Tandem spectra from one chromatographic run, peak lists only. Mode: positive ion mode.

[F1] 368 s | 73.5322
52.369	11
56.050	100
56.058	14
57.034	14
71.301	23

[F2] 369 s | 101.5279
56.965	100
59.061	4
70.013	14
79.018	48
88.023	16

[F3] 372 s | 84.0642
56.050	100
71.062	11
71.065	4

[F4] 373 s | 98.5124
56.965	100
57.045	4
70.066	4

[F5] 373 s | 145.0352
60.987	3
62.930	7
78.998	7
84.960	2
97.008	14
103.956	2
104.008	3
120.024	2
121.966	15
122.019	100
140.029	3
145.035	20

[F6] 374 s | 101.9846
56.965	100
70.013	13
79.018	50
88.023	21

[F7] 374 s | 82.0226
53.657	6
55.868	8
56.965	100
67.510	12
71.004	14

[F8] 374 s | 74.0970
56.050	14
56.965	1
57.034	6
57.071	1
74.097	100

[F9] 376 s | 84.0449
52.894	1
56.050	23
77.020	1
84.045	100

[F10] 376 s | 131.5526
69.070	4
70.900	4
78.998	5
86.097	92
97.008	11
99.004	45
104.009	4
122.019	100

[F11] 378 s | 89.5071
61.029	21
72.045	10
72.081	100

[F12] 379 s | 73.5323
53.653	12
56.050	100
57.034	21
62.881	13
64.536	13
68.837	12
70.359	79

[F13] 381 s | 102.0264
56.965	100
70.013	15
79.018	48
88.023	23

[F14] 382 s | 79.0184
55.458	5
55.671	6
55.831	5
61.011	13
61.458	5
63.998	40
65.012	5
71.733	8
71.737	8
79.022	100

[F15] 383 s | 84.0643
55.055	4
56.050	100
71.061	10

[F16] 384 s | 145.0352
60.987	3
62.930	9
78.998	7
84.960	3
97.008	13
103.956	2
104.009	4
120.024	3
121.966	23
122.019	100
140.030	3
145.035	26

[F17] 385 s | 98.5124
56.965	100
57.045	4
70.066	3

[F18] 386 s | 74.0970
56.050	14
57.034	8
57.070	1
74.097	100

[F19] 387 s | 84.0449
56.050	22
62.025	1
80.903	1
84.045	100

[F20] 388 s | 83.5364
56.050	100
70.063	41
73.044	45
73.049	41

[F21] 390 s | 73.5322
56.050	100
57.034	48
58.541	12
65.471	11
69.655	12
71.616	17

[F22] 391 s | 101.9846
56.965	100
70.013	11
79.018	44
88.023	22

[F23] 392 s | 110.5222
56.965	12
60.045	5
69.045	5
72.938	7
77.999	12
79.018	7
87.004	100
88.005	19
88.023	13
90.948	4
96.010	11
97.010	11
97.029	4
99.014	5

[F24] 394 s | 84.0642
55.945	3
56.050	100
60.053	3
69.058	4

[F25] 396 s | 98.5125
56.965	100
57.045	3
70.066	4

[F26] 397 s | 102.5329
56.965	100
70.013	8
71.004	5
79.018	40
88.024	15

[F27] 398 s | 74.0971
56.050	13
57.034	9
57.071	2
60.895	1
74.097	100

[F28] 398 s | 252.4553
53.039	3
56.965	18
57.070	2
84.960	20
91.055	2
95.049	10
105.034	100
125.987	2
136.174	2
147.831	2
179.001	9
197.012	41
203.934	12
209.065	20
212.939	11
215.022	9
217.930	15
220.027	4
226.936	9
238.039	4
240.948	2

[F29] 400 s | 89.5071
61.029	22
72.045	10
72.081	100

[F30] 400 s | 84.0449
56.050	19
71.893	1
84.045	100

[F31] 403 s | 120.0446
53.899	6
58.066	7
102.092	100
120.045	12

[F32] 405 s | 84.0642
56.050	100
65.896	4

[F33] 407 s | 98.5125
56.965	100
57.045	5
70.066	3

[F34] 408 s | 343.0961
56.965	66
105.034	9
129.022	12
131.038	20
147.033	14
149.048	46
172.065	11
179.002	10
181.017	8
197.012	29
215.023	11
220.028	7
235.063	12
253.074	83
261.041	9
271.085	33
276.090	23
279.053	65
294.101	7
297.064	100
302.069	30
320.080	29

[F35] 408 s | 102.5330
56.965	100
70.013	10
79.018	40
88.024	17

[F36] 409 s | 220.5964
56.965	53
57.071	100
90.977	27
121.005	5
129.022	4
130.010	8
131.038	9
144.020	7
147.033	5
149.048	13
153.026	8
174.985	5
179.001	10
197.012	29
215.022	6

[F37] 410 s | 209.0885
56.965	3
57.071	3
73.049	2
81.070	3
83.086	2
84.960	100
85.964	15
95.086	2
97.065	2
102.971	11
107.086	3
125.986	17
126.990	8
143.001	2
143.997	16
145.000	11
167.013	3
168.016	3

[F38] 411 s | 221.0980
56.965	60
57.071	100
58.074	4
90.977	47
121.005	6
129.022	3
130.010	11
131.038	11
144.020	5
147.033	5
149.048	22
153.026	5
167.059	3
172.064	4
174.984	8
179.001	8
181.017	3
197.012	27
198.000	4
215.022	7

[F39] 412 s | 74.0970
56.050	13
57.034	6
71.959	1
74.097	100

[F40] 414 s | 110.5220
56.966	8
60.045	5
69.045	5
72.938	8
77.999	11
79.018	3
87.004	100
88.005	21
88.023	9
90.948	6
96.010	13
97.010	14
97.029	3
99.014	8

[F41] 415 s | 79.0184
53.895	6
60.206	5
60.786	5
61.011	14
63.998	38
71.814	10
79.022	100

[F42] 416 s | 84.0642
56.050	100
80.098	3

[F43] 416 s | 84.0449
56.050	21
62.993	1
84.045	100

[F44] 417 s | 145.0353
60.987	2
62.930	26
78.997	8
84.960	7
97.008	15
103.956	8
104.009	4
121.966	64
122.019	100
145.035	25

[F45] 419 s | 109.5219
67.055	3
69.045	3
72.938	5
77.999	14
86.007	5
87.004	100
90.948	2
96.010	13
98.014	3

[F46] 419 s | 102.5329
56.965	100
70.013	9
79.018	33
88.023	15

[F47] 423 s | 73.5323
55.441	12
56.050	100
57.034	25
62.563	13

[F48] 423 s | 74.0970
56.050	12
57.034	6
57.070	1
74.097	100

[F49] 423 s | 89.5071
61.029	24
72.045	13
72.081	100
80.106	6

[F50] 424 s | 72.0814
53.039	2
55.019	2
55.055	45
57.058	11
58.204	2
72.081	100

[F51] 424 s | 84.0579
56.050	79
84.056	100

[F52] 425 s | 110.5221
56.965	8
60.045	3
69.045	5
70.900	2
72.938	6
77.999	13
79.018	5
87.004	100
88.005	21
88.023	10
90.948	5
96.010	11
97.010	14
99.014	8

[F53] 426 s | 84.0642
56.050	100
61.913	5
65.942	4
81.897	4

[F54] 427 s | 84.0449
56.050	24
58.088	1
84.045	100

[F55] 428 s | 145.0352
62.930	43
78.998	4
84.960	3
97.008	13
103.956	14
104.009	2
121.966	95
122.019	100
140.030	3
145.035	27

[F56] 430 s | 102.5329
56.965	100
70.013	14
79.018	40
88.023	27

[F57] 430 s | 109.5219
67.055	3
69.045	4
72.938	4
77.999	13
86.007	3
87.004	100
90.948	3
96.010	11
98.014	2

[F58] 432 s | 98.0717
56.965	100
57.045	5
70.066	3
98.072	88

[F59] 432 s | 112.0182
56.050	5
56.966	18
61.040	4
67.955	4
68.008	8
77.013	29
79.997	3
86.018	9
89.002	100
98.007	47
100.029	5
112.018	8

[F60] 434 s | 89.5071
53.988	5
61.029	23
72.045	7
72.081	100

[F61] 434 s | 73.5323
52.867	11
56.050	76
57.034	22
69.902	100

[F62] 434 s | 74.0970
56.050	12
57.034	6
57.045	1
57.070	1
72.045	1
74.097	100

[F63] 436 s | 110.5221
56.965	7
60.045	4
69.045	6
69.071	4
69.881	4
72.938	6
77.999	13
79.018	3
83.061	3
87.004	100
88.005	25
88.023	7
90.948	5
93.045	2
96.010	12
97.010	12
99.014	7

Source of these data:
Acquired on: Q Exactive Plus
Preparation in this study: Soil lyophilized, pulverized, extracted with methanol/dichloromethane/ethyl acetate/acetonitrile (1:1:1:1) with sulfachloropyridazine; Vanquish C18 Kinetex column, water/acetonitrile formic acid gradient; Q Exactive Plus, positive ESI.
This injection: state: OK; method: C18 reverse phase, positive mode, Q Exactive Plus; setting: city: Oklahoma City; material: backyard soil; extract: methanol/dichloromethane/ethyl acetate/acetonitrile 1:1:1:1
Project: Universtiy of Oklahoma USA soils 2019
Tags: soil, citizen science
Repository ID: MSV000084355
